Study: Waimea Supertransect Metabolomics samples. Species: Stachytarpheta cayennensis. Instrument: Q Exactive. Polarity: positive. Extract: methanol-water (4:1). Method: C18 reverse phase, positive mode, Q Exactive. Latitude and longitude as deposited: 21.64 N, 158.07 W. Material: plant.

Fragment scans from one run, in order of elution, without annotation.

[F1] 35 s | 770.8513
90.9773 22
158.9644 43
160.0621 5
169.9869 9
177.1964 5
226.9517 100
294.9390 5
318.1426 5
362.9262 28
415.7254 5
430.9144 14
487.5738 5
619.1475 6

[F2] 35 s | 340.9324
90.9772 83
140.0685 7
154.0533 6
176.0354 4
182.0790 100
204.9574 30
204.9751 4
205.0546 4
272.9447 9
295.0259 5

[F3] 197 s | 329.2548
118.0866 100
152.1433 4
170.1540 23
212.1758 71
329.2567 3

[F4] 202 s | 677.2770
241.1345 11
243.1503 12
254.1423 9
255.1123 10
256.1216 8
267.1502 7
269.1281 41
271.1430 33
283.1439 9
293.0931 7
303.0989 10
311.1044 7
325.1553 13
337.1539 7
339.0992 15
356.1363 12
357.1126 7
581.2394 14
583.2570 13
591.2269 21
601.2672 18
609.2352 27
627.2479 17
631.2768 7
641.2612 11
645.2567 30
659.2716 100
677.2731 8

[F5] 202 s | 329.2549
118.0866 100
152.1435 4
170.1540 22
212.1758 61

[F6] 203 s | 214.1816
152.1434 14
153.1469 14
154.1502 31
171.1575 30
172.1602 100
214.1801 86

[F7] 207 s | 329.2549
118.0866 100
152.1434 5
170.1541 21
212.1758 63
329.2556 4

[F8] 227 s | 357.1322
84.8925 2
90.9772 25
187.0363 2
220.9347 21
251.1138 2
287.8849 4
288.9221 8
290.0776 2
310.2263 3
312.7080 2
357.1308 100

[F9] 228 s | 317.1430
106.0655 4
122.0606 3
132.0804 5
134.0602 7
136.0758 23
147.0446 3
148.0757 88
149.0836 3
166.0863 82
174.0913 12
176.0706 8
194.0813 100
229.1338 9
257.1289 5
271.1443 17
299.1385 12
317.1410 5

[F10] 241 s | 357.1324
90.9771 26
113.0592 2
173.8488 2
181.0848 2
220.9342 21
233.0423 18
287.8852 3
288.9190 11
310.1839 2
339.1214 3
357.1308 100

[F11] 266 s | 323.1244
243.1315 5
282.8539 5
323.1226 100

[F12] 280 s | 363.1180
90.9772 46
105.0697 4
107.0493 4
115.0390 10
129.0538 4
158.9644 29
167.0079 100
185.0190 15
195.0027 12
226.9511 7
363.1177 41

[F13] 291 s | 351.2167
79.0548 20
81.0705 16
91.0549 16
93.0703 18
95.0497 14
97.0652 10
105.0701 13
107.0494 14
113.0600 42
115.0395 10
119.0860 13
121.0652 19
121.1014 11
125.0963 27
131.0858 13
133.0649 10
143.0857 9
145.1009 12
147.0808 11
151.1118 35
159.0805 12
171.1168 11
173.0963 11
175.0760 9
297.1851 10
315.1957 18
333.2032 23
351.2148 100

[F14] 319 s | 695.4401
144.0527 5
188.0142 4
225.0759 8
291.1219 7
309.1314 38
311.2206 10
389.1941 19
407.2040 100
407.2527 7
425.2177 6
695.4336 85

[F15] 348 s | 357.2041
83.0861 2
90.9772 13
192.0914 1
220.9344 10
223.0645 1
288.9218 5
310.1700 1
311.1978 1
339.1626 2
357.2037 100

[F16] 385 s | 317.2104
79.0549 27
81.0706 28
87.0446 100
91.0547 55
93.0702 29
95.0860 37
97.0654 57
105.0702 38
107.0857 18
113.0601 17
115.0393 44
117.0702 48
119.0857 34
121.1015 14
123.0807 17
125.0599 27
129.0700 24
131.0858 41
133.1013 16
143.0854 22
145.1010 30
149.0962 25
157.1012 13
169.1012 16
177.0909 18
187.1481 63
299.2006 29
317.2091 71

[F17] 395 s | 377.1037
133.1007 6
191.1425 6
300.7635 6
309.1158 32
331.2996 21
359.2941 40
377.1039 100

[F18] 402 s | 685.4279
205.0842 1
205.1203 3
207.0629 2
211.0703 7
213.0503 5
273.1095 7
279.0968 2
287.1956 24
291.1195 2
297.1086 4
315.1921 5
319.2248 2
333.2014 28
371.1832 16
379.1872 2
389.1935 46
397.1940 5
415.2055 2
667.4156 9
685.4281 100

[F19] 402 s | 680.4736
79.0548 84
81.0705 100
91.0547 86
93.0704 89
95.0860 88
105.0702 80
107.0495 50
107.0859 52
117.0701 57
119.0857 80
121.0650 86
121.1014 66
123.0806 66
129.0700 55
131.0856 65
143.0856 60
145.1012 72
149.0598 47
149.0961 66
155.0855 57
167.0704 49
169.1010 80
173.0961 57
187.1118 80
197.0961 46
215.1065 67
233.1167 52
313.1797 50

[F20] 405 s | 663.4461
79.0548 25
81.0706 30
91.0548 24
93.0705 21
95.0862 30
105.0705 26
107.0860 19
119.0860 22
121.0647 26
121.1015 28
123.0807 20
129.0702 20
131.0858 21
143.0860 23
155.0851 23
157.1015 19
173.0966 27
185.0966 19
187.1122 28
233.2260 26
295.1688 21
297.2425 18
311.2199 19
313.1806 29
331.1918 18
357.2031 31
375.2158 32
663.4429 100

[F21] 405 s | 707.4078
227.0656 2
295.0920 8
313.2107 28
322.8771 2
323.8163 2
341.2066 17
357.2019 3
359.2177 10
391.1895 2
393.1665 5
411.1752 4
529.2857 2
707.4103 100

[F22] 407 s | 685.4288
75.9698 3
77.9345 2
175.8178 3
273.1095 6
287.1959 3
371.1825 15
389.1939 49
389.2415 3
607.1875 3
650.5142 3
685.4285 100

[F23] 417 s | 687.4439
207.0636 2
273.1100 9
291.1220 4
319.2254 3
373.1979 18
378.7188 2
391.2090 64
391.2603 3
532.2893 2
672.9772 2
687.4443 100

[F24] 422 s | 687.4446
113.9802 4
273.1104 8
310.2417 5
373.1989 19
391.2088 66
416.2160 4
534.2466 7
687.4446 100

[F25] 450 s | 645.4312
257.1126 11
287.1957 72
315.1915 6
333.2011 88
339.1903 4
357.2016 23
375.2142 5
627.4210 11
645.4313 100

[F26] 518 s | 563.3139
235.0717 3
293.1509 29
294.1585 11
468.8858 2
563.3129 100

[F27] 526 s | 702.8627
90.9772 39
158.9642 56
226.9515 100
294.9399 4
362.9263 17
430.9146 4

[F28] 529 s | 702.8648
90.9772 45
158.9642 53
226.9516 100
294.9386 4
362.9262 19
430.9129 5

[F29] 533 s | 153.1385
79.9971 2
88.0049 1
89.0025 14
98.0076 5
100.0145 1
101.0113 3
112.0183 4
115.9644 1
117.9598 6
118.9677 1
135.9701 3
140.9757 2
153.1387 100

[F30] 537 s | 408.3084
81.0191 88
94.0269 36
95.0344 5
95.1246 3
108.0422 7
122.0578 7
136.0734 14
137.0809 6
147.8282 3
150.0886 18
164.1048 21
178.1201 20
192.1364 14
202.1831 4
206.1515 14
220.1674 4
221.1747 27
236.1618 6
248.1618 10
250.1775 100
266.1723 36
337.3100 3
362.3020 5

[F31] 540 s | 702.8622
90.9771 34
158.9640 43
226.9514 100
294.9398 4
362.9265 18
430.9153 4

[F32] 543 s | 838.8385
90.9772 33
158.9642 42
226.9515 100
294.9402 4
317.0572 3
362.9267 27
430.9163 16

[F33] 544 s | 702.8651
90.9772 37
158.9641 45
226.9515 100
294.9391 4
362.9261 19
430.9121 6

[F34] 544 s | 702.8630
90.9772 40
158.9641 51
226.9515 100
294.9400 4
362.9260 19
430.9161 4

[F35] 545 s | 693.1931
216.9223 2
226.9513 2
405.2083 3
419.2206 2
420.2307 10
421.2386 34
433.2385 7
434.2458 6
435.2538 10
449.2700 17
463.2843 2
478.2357 3
479.2439 18
493.2599 61
494.2655 3
507.2754 13
547.1349 6
551.2649 6
566.2891 53
620.1633 5
693.1932 100

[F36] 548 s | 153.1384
79.9972 1
88.0050 1
89.0025 10
96.0810 1
98.0078 3
100.0144 1
101.0118 1
112.0184 3
117.9598 4
118.9678 1
135.9701 3
140.9756 1
153.1387 100

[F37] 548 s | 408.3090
81.0192 100
94.0269 42
95.0347 5
108.0426 8
122.0578 9
136.0734 13
150.0889 22
164.1049 19
178.1205 15
192.1352 14
206.1156 4
206.1516 16
220.1670 3
221.1750 29
236.1618 7
248.1615 6
250.1779 100
266.1726 16
292.1553 3

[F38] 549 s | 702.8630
90.9772 39
158.9642 51
226.9516 100
294.9401 4
362.9262 17
430.9161 6

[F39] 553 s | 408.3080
81.0192 96
94.0268 39
95.0353 4
108.0428 8
117.9675 4
122.0584 8
136.0736 11
150.0891 17
164.1048 17
178.1208 15
192.1368 13
206.1506 18
207.1610 3
220.1680 6
221.1748 28
236.1635 8
248.1622 6
250.1776 100
266.1729 24

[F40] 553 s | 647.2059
405.2111 1
420.2292 5
421.2388 20
421.2942 1
423.2450 1
433.2390 3
434.2465 2
435.2536 5
449.2702 11
479.2447 10
487.1316 3
492.2529 2
493.2601 34
494.2660 3
495.2656 2
501.1471 8
507.2759 8
551.2636 3
559.1545 2
565.2822 2
566.2892 38
568.2932 3
574.1783 8
647.2059 100

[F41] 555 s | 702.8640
90.9772 36
158.9641 49
226.9516 100
294.9393 5
362.9262 18
430.9131 4

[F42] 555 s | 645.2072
222.8148 1
265.8946 1
420.2319 6
421.2392 20
431.9630 1
433.2404 4
434.2457 2
435.2563 3
449.2694 9
479.2463 8
485.1371 1
492.2535 1
493.2589 31
494.2679 2
499.1466 8
507.2773 8
529.7514 1
551.2645 3
565.2809 2
566.2883 36
572.1768 8
645.2073 100

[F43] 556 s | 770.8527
90.9772 30
158.9641 50
226.9515 100
362.9263 22
430.9097 9

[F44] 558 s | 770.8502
90.9771 39
158.9641 47
226.9514 100
362.9265 19
430.9132 10

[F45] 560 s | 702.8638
90.9772 40
158.9642 51
226.9515 100
294.9392 5
362.9269 16
430.9133 4

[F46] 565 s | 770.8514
90.9772 37
158.9641 47
226.9514 100
294.9403 3
362.9261 19
430.9152 10

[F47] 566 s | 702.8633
90.9772 40
158.9642 55
226.9515 100
294.9388 4
362.9260 20
430.9117 5

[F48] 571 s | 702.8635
90.9772 36
158.9642 50
226.9516 100
294.9383 4
362.9263 17
430.9132 4

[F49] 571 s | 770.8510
90.9772 41
158.9642 50
226.9516 100
362.9261 23
430.9149 10

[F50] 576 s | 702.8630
90.9772 37
158.9641 52
226.9515 100
294.9380 5
362.9260 17
430.9136 5

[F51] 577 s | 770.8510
90.9772 33
158.9642 44
226.9515 100
294.9399 4
362.9264 21
430.9130 9
